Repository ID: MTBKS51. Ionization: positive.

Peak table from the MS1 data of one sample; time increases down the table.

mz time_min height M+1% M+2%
195.125 17.56 4.3e1 - -
542.576 17.56 3.4e1 - -
545.473 17.57 1.2e2 - -
479.437 17.57 1.1e2 - -
662.653 17.57 9.5e1 - -
530.449 17.57 9.4e1 - -
554.564 17.57 9.2e1 - -
626.550 17.57 9.0e1 - -
627.543 17.57 7.6e1 - -
639.516 17.57 6.2e1 - -
773.628 17.57 4.4e1 - -
738.624 17.57 4.4e1 - -
865.677 17.57 3.2e1 - -
527.543 17.57 3.1e1 - -
698.609 17.58 1.1e2 - -
495.455 17.58 1.1e2 - -
509.477 17.58 1.0e2 - -
537.516 17.58 9.3e1 - -
652.663 17.58 7.3e1 - -
471.369 17.58 6.5e1 - -
478.439 17.59 1.0e2 - -
754.645 17.59 5.3e1 - -
788.613 17.59 4.8e1 - -
426.386 17.59 4.5e1 - -
718.724 17.59 3.9e1 - -
621.418 17.59 3.4e1 - -
536.175 17.59 3.1e1 - -
699.592 17.60 8.0e1 - -
669.569 17.60 7.6e1 - -
553.560 17.60 7.0e1 - -
486.399 17.60 6.4e1 - -
678.688 17.60 6.0e1 - -
368.312 17.60 5.4e1 - -
742.600 17.60 4.3e1 - -
598.530 17.61 1.2e2 - -
464.414 17.61 1.1e2 - -
443.340 17.61 1.1e2 - -
423.358 17.61 8.5e1 - -
399.307 17.61 7.1e1 - -
555.455 17.61 6.9e1 - -
763.556 17.61 6.6e1 - -
457.355 17.61 5.9e1 - -
190.992 17.61 5.2e1 - -
232.021 17.61 4.9e1 - -
430.327 17.61 3.8e1 - -
415.308 17.61 1.1e2 - -
663.472 17.61 8.7e1 - -
102.092 17.61 6.5e1 - -
448.389 17.61 5.6e1 - -
359.246 17.61 5.2e1 - -
635.424 17.61 5.0e1 - -
747.561 17.61 4.8e1 - -
1148.347 17.61 3.6e1 - -
217.107 17.62 1.1e2 - -
313.237 17.62 9.9e1 - -
577.406 17.62 7.3e1 - -
229.145 17.62 6.2e1 - -
749.548 17.62 5.7e1 - -
693.499 17.62 4.6e1 - -
795.552 17.62 3.5e1 - -
1000.300 17.62 3.5e1 - -
259.155 17.62 3.5e1 - -
315.180 17.62 3.4e1 - -
459.348 17.63 1.2e2 - -
429.320 17.63 1.1e2 - -
547.489 17.63 9.9e1 - -
596.612 17.63 9.2e1 - -
642.569 17.64 1.1e2 - -
533.373 17.64 9.6e1 - -
458.367 17.64 4.0e1 - -
331.212 17.64 3.8e1 - -
773.613 17.64 3.8e1 - -
700.595 17.65 1.0e2 - -
415.302 17.65 1.0e2 36 -
610.528 17.65 7.9e1 - -
589.550 17.65 7.6e1 - -
691.537 17.65 6.9e1 - -
708.521 17.65 5.7e1 - -
718.718 17.65 4.8e1 - -
358.267 17.65 4.5e1 - -
694.716 17.65 4.3e1 - -
369.322 17.65 3.6e1 - -
760.226 17.66 6.1e1 - -
702.693 17.66 5.8e1 - -
486.391 17.66 5.7e1 - -
381.324 17.66 5.2e1 - -
470.453 17.66 5.0e1 - -
457.344 17.66 4.9e1 - -
783.202 17.66 4.1e1 - -
773.246 17.66 4.0e1 - -
624.213 17.66 3.2e1 - -
657.564 17.67 7.7e1 - -
422.367 17.67 6.4e1 - -
744.587 17.67 6.2e1 - -
637.650 17.67 5.9e1 - -
782.199 17.67 5.0e1 - -
510.401 17.67 3.9e1 - -
599.513 17.67 1.1e2 - -
464.412 17.67 8.7e1 - -
643.551 17.67 8.5e1 - -
595.600 17.67 6.7e1 - -
745.594 17.67 5.9e1 - -
744.574 17.67 5.2e1 - -
679.459 17.67 4.7e1 - -
383.328 17.67 4.2e1 - -
775.235 17.67 4.1e1 - -
527.537 17.67 4.1e1 - -
492.447 17.68 9.9e1 - -
596.507 17.68 9.5e1 - -
540.447 17.68 8.6e1 - -
539.532 17.68 8.2e1 - -
713.609 17.68 7.8e1 - -
689.539 17.68 6.8e1 - -
474.391 17.68 6.8e1 - -
742.631 17.68 6.7e1 - -
394.346 17.68 6.6e1 - -
444.341 17.68 4.5e1 - -
495.450 17.69 1.1e2 - -
546.498 17.69 1.1e2 - -
598.518 17.69 1.1e2 - -
647.593 17.69 9.7e1 - -
672.539 17.69 7.6e1 - -
380.334 17.69 7.5e1 - -
630.499 17.69 6.4e1 - -
436.383 17.69 5.9e1 - -
581.589 17.69 5.7e1 - -
491.432 17.70 1.1e2 - -
408.353 17.70 7.5e1 - -
488.400 17.70 7.3e1 - -
525.409 17.70 6.5e1 - -
462.397 17.70 6.3e1 - -
745.584 17.70 5.5e1 - -
354.284 17.70 4.7e1 - -
759.243 17.70 4.3e1 - -
1162.350 17.70 4.1e1 - -
540.543 17.71 1.1e2 - -
613.523 17.71 9.4e1 - -
568.479 17.71 8.9e1 - -
567.470 17.71 7.6e1 - -
700.225 17.71 6.0e1 - -
663.655 17.71 5.5e1 - -
729.599 17.71 4.8e1 - -
470.460 17.71 4.1e1 - -
612.191 17.71 3.5e1 - -
482.837 17.71 3.2e1 - -
582.594 17.72 1.1e2 50 -
630.593 17.72 9.8e1 - -
627.529 17.72 8.9e1 - -
685.218 17.72 8.3e1 - -
579.565 17.72 8.1e1 - -
652.679 17.72 6.5e1 - -
368.308 17.72 6.3e1 - -
301.165 17.72 3.4e1 - -
547.388 17.72 6.4e1 - -
367.325 17.72 5.4e1 - -
693.542 17.72 5.2e1 - -
692.707 17.72 5.1e1 - -
413.276 17.72 5.1e1 - -
1147.341 17.72 4.5e1 - -
458.354 17.72 4.1e1 - -
403.302 17.72 3.9e1 - -
501.415 17.73 1.0e2 - -
569.477 17.73 9.6e1 - -
525.511 17.73 9.6e1 - -
668.585 17.73 7.5e1 - -
395.339 17.73 7.5e1 - -
405.322 17.73 6.4e1 - -
725.636 17.73 4.7e1 - -
755.637 17.73 4.2e1 - -
620.464 17.73 3.7e1 - -
461.383 17.74 1.1e2 - -
602.561 17.74 1.1e2 - -
506.464 17.74 1.1e2 - -
451.398 17.74 1.1e2 - -
407.338 17.74 1.1e2 - -
616.582 17.74 1.0e2 - -
539.527 17.74 9.9e1 - -
589.532 17.74 8.9e1 - -
516.443 17.74 8.2e1 - -
616.469 17.74 8.2e1 - -
610.196 17.74 7.9e1 - -
653.556 17.74 6.6e1 - -
462.404 17.74 6.4e1 - -
686.217 17.74 6.0e1 - -
457.353 17.74 5.9e1 - -
680.710 17.74 4.4e1 - -
412.373 17.74 4.0e1 - -
472.390 17.74 3.8e1 - -
759.234 17.74 3.4e1 - -
642.575 17.75 1.1e2 - -
478.433 17.75 1.1e2 - -
703.557 17.75 1.0e2 - -
504.445 17.75 9.2e1 - -
650.660 17.75 9.1e1 - -
437.383 17.75 9.1e1 - -
435.368 17.75 8.5e1 - -
417.313 17.75 8.1e1 - -
371.287 17.75 7.6e1 - -
609.622 17.75 7.2e1 - -
422.363 17.75 6.5e1 - -
291.252 17.75 4.8e1 - -
612.188 17.75 4.7e1 - -
760.597 17.75 4.6e1 - -
327.254 17.75 4.3e1 - -
432.346 17.75 4.3e1 - -
506.455 17.76 1.2e2 - -
551.526 17.76 1.2e2 - -
603.538 17.76 1.1e2 - -
443.336 17.76 1.1e2 - -
494.460 17.76 1.1e2 - -
423.359 17.76 1.0e2 - -
515.431 17.76 9.7e1 - -
511.499 17.76 8.1e1 - -
476.416 17.76 7.5e1 - -
751.532 17.76 6.0e1 - -
434.371 17.76 5.9e1 - -
713.613 17.76 4.9e1 - -
402.297 17.76 4.6e1 - -
758.597 17.76 4.2e1 - -
381.328 17.76 4.2e1 - -
570.600 17.76 4.1e1 - -
584.612 17.76 4.1e1 - -
904.709 17.76 3.9e1 - -
774.256 17.76 3.6e1 - -
575.523 17.77 1.1e2 - -
499.405 17.77 1.0e2 - -
554.561 17.77 1.0e2 - -
447.363 17.77 9.9e1 - -
662.658 17.77 9.8e1 - -
670.587 17.77 9.7e1 - -
397.344 17.77 9.4e1 - -
598.509 17.77 8.7e1 - -
540.446 17.77 7.7e1 - -
446.340 17.77 6.2e1 - -
215.126 17.77 6.1e1 - -
747.573 17.77 6.1e1 - -
291.256 17.77 5.7e1 - -
229.144 17.77 5.0e1 - -
569.587 17.77 5.0e1 - -
195.126 17.77 4.9e1 - -
495.461 17.78 1.1e2 - -
480.444 17.78 1.1e2 - -
518.459 17.78 1.0e2 - -
409.355 17.78 8.2e1 - -
596.619 17.78 8.1e1 - -
322.298 17.78 8.1e1 - -
450.395 17.78 8.0e1 - -
581.584 17.78 7.4e1 - -
511.407 17.78 7.2e1 - -
624.212 17.78 4.4e1 - -
694.499 17.78 4.2e1 - -
475.402 17.78 1.2e2 - -
489.414 17.78 1.1e2 - -
530.456 17.78 1.0e2 - -
624.640 17.78 9.1e1 - -
467.428 17.78 8.9e1 - -
433.351 17.78 8.1e1 - -
539.429 17.78 5.6e1 - -
444.342 17.78 5.1e1 - -
383.333 17.78 4.9e1 - -
541.450 17.79 1.0e2 - -
431.337 17.79 9.4e1 - -
391.290 17.79 8.1e1 - -
393.319 17.79 7.9e1 - -
425.376 17.79 7.4e1 - -
367.320 17.79 6.7e1 - -
712.616 17.81 1.1e2 - -
504.839 17.81 7.7e1 - -
104.011 17.82 1.1e2 - -
462.824 17.83 8.5e1 - -
324.852 17.83 7.6e1 - -
148.937 17.84 7.3e1 - -
398.762 17.84 5.0e1 - -
189.965 17.84 4.3e1 - -
328.886 17.85 8.1e1 - -
291.864 17.85 4.9e1 - -
199.982 17.86 8.7e1 - -
272.898 17.86 4.0e1 - -
169.980 17.87 1.1e2 - -
140.961 17.87 5.8e1 - -
109.022 17.87 3.6e1 - -
253.840 17.87 3.6e1 - -
326.880 17.88 8.3e1 - -
125.964 17.88 7.8e1 - -
110.522 17.88 7.7e1 - -
152.959 17.88 6.0e1 - -
282.910 17.88 3.3e1 - -
171.993 17.89 1.1e2 - -
130.011 17.89 1.1e2 - -
277.866 17.89 9.1e1 - -
156.973 17.89 8.8e1 - -
307.880 17.89 5.6e1 - -
102.017 17.89 5.5e1 - -
112.964 17.89 5.9e1 - -
163.994 17.89 5.2e1 - -
192.982 17.90 5.8e1 - -
263.869 17.90 5.5e1 - -
512.828 17.90 4.7e1 - -
117.940 17.90 3.1e1 - -
275.887 17.91 9.9e1 - -
305.882 17.91 7.7e1 - -
138.996 17.91 6.6e1 - -
406.785 17.91 4.9e1 - -
194.980 17.91 4.2e1 - -
143.044 17.91 3.4e1 - -
316.887 17.91 3.4e1 - -
187.963 17.91 3.2e1 - -
247.944 17.92 6.6e1 - -
312.892 17.92 6.2e1 - -
270.891 17.92 6.1e1 - -
201.001 17.92 5.8e1 - -
126.966 17.92 4.9e1 - -
176.977 17.92 4.1e1 - -
199.992 17.93 4.7e1 - -
525.715 17.93 3.1e1 - -
105.965 17.94 5.7e1 - -
153.004 17.94 5.5e1 - -
260.877 17.94 4.3e1 - -
147.972 17.94 1.0e2 - -
371.795 17.94 4.5e1 - -
131.973 17.94 4.1e1 - -
230.889 17.94 3.5e1 - -
275.892 17.95 1.1e2 - -
263.871 17.96 6.1e1 - -
404.802 17.96 5.1e1 - -
257.892 17.96 3.3e1 - -
480.725 17.97 6.8e1 - -
276.895 17.97 5.0e1 - -
156.977 17.98 7.2e1 - -
247.869 17.98 3.0e1 - -
256.875 17.99 9.1e1 - -
184.989 17.99 7.9e1 - -
247.947 17.99 6.6e1 - -
180.990 17.99 4.2e1 - -
115.971 18.00 7.1e1 - -
155.993 18.00 6.3e1 - -
271.894 18.00 5.2e1 - -
597.654 18.00 3.3e1 - -
246.940 18.00 3.1e1 - -
259.893 18.01 1.0e2 - -
143.966 18.01 6.9e1 - -
144.984 18.01 5.1e1 - -
180.994 18.01 4.9e1 - -
117.937 18.01 3.1e1 - -
285.892 18.02 7.5e1 - -
140.960 18.02 4.8e1 - -
481.719 18.02 3.7e1 - -
199.989 18.02 3.5e1 - -
406.793 18.02 3.4e1 - -
145.936 18.03 4.6e1 - -
288.896 18.04 5.7e1 - -
318.797 18.05 7.0e1 - -
158.003 18.05 7.0e1 - -
139.002 18.05 3.7e1 - -
153.951 18.06 6.9e1 - -
244.874 18.07 5.4e1 - -
305.901 18.07 4.3e1 - -
305.894 18.08 4.7e1 - -
115.969 18.09 7.4e1 - -
241.888 18.09 3.0e1 - -
285.899 18.10 4.8e1 - -
509.727 18.10 4.1e1 - -
247.867 18.11 3.4e1 - -
158.006 18.13 6.4e1 - -
112.960 18.17 3.8e1 - -
156.970 18.19 4.1e1 - -
259.887 18.19 3.7e1 - -
153.951 18.19 3.6e1 - -
117.940 18.24 3.1e1 - -
318.797 18.24 3.0e1 - -
304.895 18.27 3.2e1 - -
263.868 18.28 3.9e1 - -
363.800 18.32 3.0e1 - -
115.971 18.34 3.1e1 - -
114.968 18.36 4.0e1 - -
263.868 18.38 3.5e1 - -
146.942 18.42 3.9e1 - -
111.970 18.46 3.4e1 - -
102.015 18.48 3.0e1 - -
246.865 18.49 5.9e1 - -
182.975 18.49 4.2e1 - -
182.977 18.57 4.1e1 - -
117.938 18.60 4.9e1 - -
139.967 18.60 3.6e1 - -
258.887 18.61 4.3e1 - -
139.969 18.68 3.6e1 - -
258.881 18.69 3.7e1 - -
107.953 18.70 3.0e1 - -
186.965 18.71 3.3e1 - -
158.002 18.72 3.0e1 - -
258.887 18.77 3.3e1 - -
139.964 18.84 3.2e1 - -
145.933 18.87 5.6e1 - -
158.007 18.90 3.1e1 - -
186.959 19.02 3.3e1 - -
135.947 19.16 7.8e1 - -
146.940 19.17 5.8e1 - -
186.956 19.22 3.0e1 - -
186.961 19.26 2.9e1 - -
146.939 19.37 4.8e1 - -
